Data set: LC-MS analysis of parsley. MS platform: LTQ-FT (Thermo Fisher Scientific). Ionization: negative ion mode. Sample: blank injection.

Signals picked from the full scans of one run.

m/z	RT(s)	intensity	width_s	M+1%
341.109	779	7.9e3	13	10
549.167	797	5.1e3	15	20
186.114	2594	7.7e3	13	11
186.114	2598	8.0e3	27	10
186.113	2600	8.3e3	27	10
512.334	3199	4.8e3	21	30
214.145	3199	4.3e3	25	14
526.350	3339	2.0e4	19	26
540.365	3485	5.0e3	26	24
325.185	3587	6.3e3	336	-
554.381	3641	4.8e3	41	30
329.234	3708	1.1e4	37	17
242.176	3741	1.1e4	11	-
242.176	3752	3.2e4	18	11
431.229	3820	3.7e3	22	26
431.229	3876	5.9e3	26	21
285.126	4099	7.3e3	32	11
396.243	4099	3.4e3	21	18
280.983	4188	6.5e3	49	6
325.185	4261	2.1e4	167	16
431.171	4365	4.2e3	24	25
580.964	4375	8.3e3	203	-
587.308	4375	6.3e3	19	31
252.075	4375	6.0e3	13	-
690.598	4389	4.0e3	38	-
849.966	4389	3.8e3	14	-
690.635	4392	6.1e3	17	-
844.114	4392	5.4e3	19	76
1138.432	4392	4.8e3	15	97
1104.995	4392	4.7e3	16	-
287.048	4392	4.3e3	19	-
252.075	4394	2.3e5	12	3
581.607	4394	7.5e3	12	-
526.218	4394	7.4e3	15	-
650.026	4394	6.7e3	14	-
480.459	4394	5.3e3	16	-
613.917	4394	4.5e3	27	-
581.587	4397	1.5e4	29	-
650.006	4397	1.4e4	32	-
613.897	4397	1.0e4	32	-
736.672	4397	9.8e3	32	-
552.508	4397	8.3e3	34	-
1004.540	4397	5.4e3	16	-
1227.763	4397	4.8e3	27	-
518.467	4399	6.0e3	32	93
751.780	4399	4.4e3	34	-
450.509	4399	4.2e3	29	-
223.076	4399	3.9e3	18	-
581.553	4399	3.6e3	21	-
526.211	4399	3.6e3	28	-
526.194	4401	1.5e4	22	-
649.993	4401	1.3e4	22	-
480.439	4401	1.0e4	18	-
673.226	4401	9.6e3	32	-
552.501	4401	8.3e3	22	-
755.226	4401	7.8e3	24	53
483.077	4401	7.5e3	29	-
519.216	4401	7.3e3	32	77
615.799	4401	7.0e3	29	-
442.004	4401	6.9e3	22	-
481.137	4401	6.7e3	32	-
482.105	4401	6.3e3	16	-
185.598	4401	4.4e3	24	-
480.708	4401	4.1e3	22	-
845.088	4401	4.0e3	27	-
251.077	4401	3.9e3	32	-
750.995	4401	3.8e3	31	-
964.836	4403	1.5e4	32	-
252.072	4403	1.5e4	29	-
959.685	4403	1.3e4	32	-
1381.201	4403	1.2e4	13	-
561.199	4403	1.2e4	32	-
612.651	4403	1.1e4	32	-
560.325	4403	1.0e4	29	-
736.660	4403	1.0e4	17	-
613.884	4403	9.8e3	22	-
747.094	4403	9.4e3	32	-
841.132	4403	7.5e3	32	-
674.489	4403	7.4e3	32	-
520.469	4403	7.4e3	29	-
520.720	4403	7.1e3	32	-
517.348	4403	6.9e3	27	-
1343.896	4403	6.5e3	34	-
920.808	4403	6.4e3	24	-
409.266	4403	6.0e3	25	-
518.342	4403	5.4e3	29	100
789.278	4403	5.2e3	17	-
648.072	4403	5.0e3	29	-
502.278	4403	4.9e3	22	-
381.038	4403	4.8e3	32	-
479.853	4403	4.8e3	34	-
517.969	4403	4.7e3	32	-
409.260	4403	4.7e3	34	-
516.233	4403	4.4e3	34	-
251.065	4403	4.4e3	27	-
251.077	4403	4.2e3	32	-
519.591	4403	4.0e3	32	-
425.005	4403	4.0e3	13	-
394.650	4403	3.8e3	29	-
611.956	4403	3.4e3	38	-
251.064	4403	3.3e3	27	-
251.071	4405	3.1e6	29	10
503.150	4405	1.0e5	24	31
1060.215	4405	5.5e4	27	67
581.572	4405	2.1e4	20	-
854.142	4405	2.0e4	29	55
526.183	4405	2.0e4	15	-
649.985	4405	1.8e4	15	-
297.077	4405	1.7e4	24	33
613.876	4405	1.4e4	13	-
480.427	4405	1.3e4	9	-
967.433	4405	1.2e4	32	-
690.609	4405	1.2e4	15	-
750.212	4405	1.2e4	32	-
1120.622	4405	1.1e4	29	-
552.492	4405	1.0e4	28	-
1124.126	4405	1.0e4	29	-
748.649	4405	9.8e3	32	-
849.976	4405	9.3e3	26	-
1127.652	4405	8.6e3	29	-
441.994	4405	8.4e3	22	-
1122.371	4405	8.3e3	32	-
677.030	4405	8.1e3	32	-
846.081	4405	8.0e3	29	79
1125.887	4405	7.1e3	27	-
562.077	4405	7.0e3	29	-
409.254	4405	6.9e3	27	-
966.133	4405	6.1e3	27	-
480.494	4405	5.9e3	32	-
397.002	4405	5.7e3	22	-
671.967	4405	5.5e3	29	-
502.267	4405	5.0e3	20	-
483.727	4405	4.8e3	32	-
611.609	4405	4.6e3	32	-
223.077	4405	4.2e3	22	-
1058.220	4405	4.1e3	22	-
1129.424	4405	4.1e3	29	-
381.033	4405	3.9e3	13	-
562.517	4405	3.8e3	18	-
251.074	4407	2.6e4	27	-
843.105	4407	1.6e4	32	-
962.254	4407	1.6e4	32	-
614.746	4407	1.4e4	32	-
517.720	4407	1.3e4	32	-
563.840	4407	1.1e4	32	-
849.991	4407	8.5e3	24	-
1104.975	4407	8.5e3	29	-
480.432	4407	8.3e3	24	-
1227.743	4407	6.6e3	13	-
839.169	4407	6.4e3	27	-
610.570	4407	6.3e3	32	-
441.998	4407	5.9e3	16	-
309.171	4407	5.9e3	15	-
520.343	4407	5.9e3	32	-
840.149	4407	5.1e3	31	-
424.998	4407	4.6e3	24	-
287.048	4407	4.6e3	26	-
518.094	4407	4.4e3	27	-
381.029	4407	4.1e3	27	-
251.078	4407	3.9e3	29	-
520.217	4407	3.8e3	37	-
325.184	4407	3.7e3	27	-
448.541	4407	3.4e3	36	-
562.957	4409	1.5e4	32	-
581.563	4409	1.2e4	16	-
603.074	4409	7.7e3	27	-
560.762	4409	6.0e3	27	-
482.105	4409	5.6e3	18	-
789.264	4409	5.1e3	27	-
481.782	4409	4.6e3	27	-
222.068	4409	4.4e3	27	-
957.130	4409	4.3e3	29	-
516.976	4409	4.0e3	32	-
559.889	4409	3.5e3	40	-
502.260	4409	3.5e3	13	-
526.163	4409	3.5e3	15	-
526.200	4412	1.1e4	14	-
251.066	4412	9.4e3	27	-
480.444	4412	9.0e3	36	-
675.757	4412	7.5e3	32	-
1348.937	4412	6.7e3	29	-
1354.018	4412	5.8e3	32	-
442.010	4412	5.5e3	34	-
644.078	4412	5.3e3	9	-
409.270	4414	5.1e3	31	-
789.294	4414	4.3e3	36	-
220.147	4419	5.3e3	7	-
545.254	4421	1.3e4	20	36
581.609	4423	5.7e3	11	-
650.032	4423	4.9e3	13	-
644.960	4423	4.4e3	180	-
480.459	4423	4.3e3	8	-
293.176	4425	1.9e5	11	-
251.071	4427	5.4e5	9	-
236.106	4429	5.9e4	11	9
220.147	4429	2.8e4	16	-
293.176	4437	7.1e5	12	-
222.158	4437	7.0e3	16	-
650.041	4437	6.1e3	9	-
295.181	4437	4.9e3	18	-
